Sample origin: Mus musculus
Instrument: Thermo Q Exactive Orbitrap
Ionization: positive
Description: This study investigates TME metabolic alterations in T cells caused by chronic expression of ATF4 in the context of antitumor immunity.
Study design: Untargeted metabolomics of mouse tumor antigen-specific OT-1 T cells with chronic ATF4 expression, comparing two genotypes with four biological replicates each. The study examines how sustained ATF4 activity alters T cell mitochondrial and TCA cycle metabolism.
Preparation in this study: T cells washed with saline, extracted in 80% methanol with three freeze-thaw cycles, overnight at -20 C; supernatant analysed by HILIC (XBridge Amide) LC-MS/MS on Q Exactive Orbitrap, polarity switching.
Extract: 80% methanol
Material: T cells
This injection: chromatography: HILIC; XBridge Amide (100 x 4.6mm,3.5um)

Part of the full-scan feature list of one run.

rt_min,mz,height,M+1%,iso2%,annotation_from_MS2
1.60,98.071,2.1e6,-,-,
1.63,83.060,1.9e7,-,-,
1.65,79.990,2.9e6,-,-,
1.68,132.102,1.2e8,0,-,
1.68,72.081,2.1e6,5,-,
1.85,95.060,1.5e6,-,-,
1.85,116.071,1.1e6,-,-,
1.88,84.081,1.0e6,-,-,
1.94,83.060,9.8e6,-,-,
2.02,129.102,1.5e6,6,-,
2.02,84.081,1.1e6,-,-,
2.05,81.045,4.7e6,-,-,
2.05,136.062,1.2e6,-,-,
2.13,129.102,1.1e6,-,-,
2.24,86.096,3.6e6,-,-,
2.27,64.016,7.8e5,-,-,
2.27,195.160,7.1e5,12,-,
2.30,230.140,1.9e6,12,-,
2.39,79.990,2.1e6,-,-,
2.39,122.081,9.8e5,-,-,
2.41,64.016,9.4e5,-,-,
2.44,146.165,1.7e6,8,-,spermidine; C7H19N3 [M+H]+
2.47,124.087,2.2e6,-,-,
2.50,79.990,2.2e6,-,-,
2.53,132.102,9.1e7,-,-,C6H14NO2+
2.53,120.966,9.9e5,-,-,
2.53,116.071,9.0e5,-,-,
2.64,83.060,9.4e6,-,-,
2.64,64.016,1.1e6,3,-,
2.67,492.323,1.0e7,32,5,
2.67,81.045,4.2e6,-,-,
2.67,150.058,2.2e6,-,-,Methionine; C5H11NO2S [M+H]+
2.67,513.253,8.4e5,31,-,
2.67,475.296,7.7e5,35,-,
2.72,86.096,2.9e6,-,-,
2.72,72.081,1.2e6,-,-,
2.75,81.045,4.2e6,-,-,
2.75,95.060,1.2e6,-,-,
2.75,116.071,7.9e5,-,-,
2.78,122.081,1.0e6,-,-,
